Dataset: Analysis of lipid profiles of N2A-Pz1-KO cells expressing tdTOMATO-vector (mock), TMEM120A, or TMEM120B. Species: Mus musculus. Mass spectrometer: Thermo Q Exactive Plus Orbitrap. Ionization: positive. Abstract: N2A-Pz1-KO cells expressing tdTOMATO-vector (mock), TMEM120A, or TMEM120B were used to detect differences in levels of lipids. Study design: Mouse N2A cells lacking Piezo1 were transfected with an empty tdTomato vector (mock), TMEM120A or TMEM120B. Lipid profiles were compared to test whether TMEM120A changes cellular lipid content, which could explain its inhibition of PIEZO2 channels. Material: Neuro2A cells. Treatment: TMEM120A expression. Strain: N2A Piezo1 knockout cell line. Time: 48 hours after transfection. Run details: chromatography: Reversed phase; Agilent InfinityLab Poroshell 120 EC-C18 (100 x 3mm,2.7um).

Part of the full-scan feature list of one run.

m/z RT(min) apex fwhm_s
500.370 8.46 3.1e6 16
638.329 8.46 9.1e5 17
361.221 8.46 8.2e7 16
448.326 8.46 2.5e7 19
399.250 8.46 7.3e6 14
463.345 8.46 4.4e6 18
378.248 8.47 5.6e7 16
383.203 8.47 2.4e7 17
406.279 8.47 6.7e6 18
743.417 8.48 6.0e6 13
462.341 8.49 1.6e7 17
449.329 8.50 6.6e6 18
330.336 8.50 1.5e6 12
434.310 8.51 3.4e6 19
570.281 8.51 1.4e6 17
301.140 8.51 9.1e5 20
468.307 8.57 1.9e7 12
490.289 8.58 2.5e6 13
573.302 8.68 9.9e5 12
572.297 8.69 1.0e6 16
570.339 8.72 8.8e5 26
655.314 8.78 8.6e5 11
500.276 8.80 4.8e6 12
528.292 8.81 1.7e6 26
517.309 8.82 1.7e6 17
339.289 8.83 1.4e6 20
516.305 8.86 6.5e6 16
599.318 8.86 4.6e6 12
494.323 8.87 4.2e7 19
581.307 8.87 3.6e6 13
476.276 8.88 1.8e6 19
452.276 8.90 2.1e7 13
524.297 8.90 6.4e6 19
474.258 8.91 1.3e6 15
403.232 8.96 2.8e6 14
490.337 8.97 1.1e6 13
482.323 8.97 4.2e6 12
400.341 8.98 3.7e6 13
511.302 9.02 1.6e6 12
393.239 9.03 1.8e6 17
401.345 9.03 9.1e5 13
568.339 9.10 2.7e6 13
304.248 9.10 5.8e6 13
542.321 9.10 1.7e6 16
566.321 9.10 1.4e6 14
520.339 9.11 1.0e7 16
544.339 9.11 7.9e6 14
437.266 9.20 1.4e6 16
426.357 9.21 2.4e6 15
508.339 9.22 3.0e6 12
548.274 9.22 1.1e6 12
502.292 9.23 4.4e7 12
478.292 9.23 2.6e7 13
526.292 9.23 1.3e7 12
524.274 9.23 3.3e6 12
306.263 9.25 9.6e5 12
525.277 9.25 9.1e5 12
358.367 9.27 3.2e6 12
466.292 9.33 1.6e6 12
614.483 9.33 9.1e5 13
570.354 9.36 2.6e6 15
518.321 9.39 1.7e7 14
397.271 9.39 1.3e6 16
570.457 9.39 9.5e5 15
496.339 9.40 1.3e8 13
991.670 9.41 2.9e6 7
1017.686 9.42 3.3e6 16
1039.668 9.42 8.9e5 8
601.334 9.43 4.9e6 12
583.323 9.43 4.5e6 12
547.358 9.43 1.2e6 18
546.354 9.46 4.0e6 17
584.326 9.46 1.3e6 12
475.297 9.47 9.7e5 12
528.307 9.48 1.2e7 12
526.313 9.48 6.9e6 13
307.226 9.48 9.6e5 12
375.156 9.50 1.2e6 12
526.430 9.50 9.1e5 15
353.174 9.51 1.2e6 13
454.292 9.53 5.0e6 11
370.201 9.55 6.1e6 12
339.289 9.56 1.1e6 16
504.308 9.57 1.9e7 20
529.398 9.61 1.1e7 13
522.355 9.63 1.8e8 15
544.336 9.63 2.2e7 17
1043.702 9.63 5.4e6 10
551.380 9.63 1.4e6 14
1065.684 9.66 1.3e6 8
1001.655 9.74 1.5e6 7
487.351 9.74 1.2e6 12
1023.637 9.74 9.3e5 10
480.308 9.75 1.1e8 12
959.608 9.75 2.5e6 8
572.370 9.80 1.5e6 11
421.271 9.80 1.0e6 16
482.359 9.82 4.7e7 11
529.529 9.82 1.5e6 10
504.342 9.83 5.9e6 12
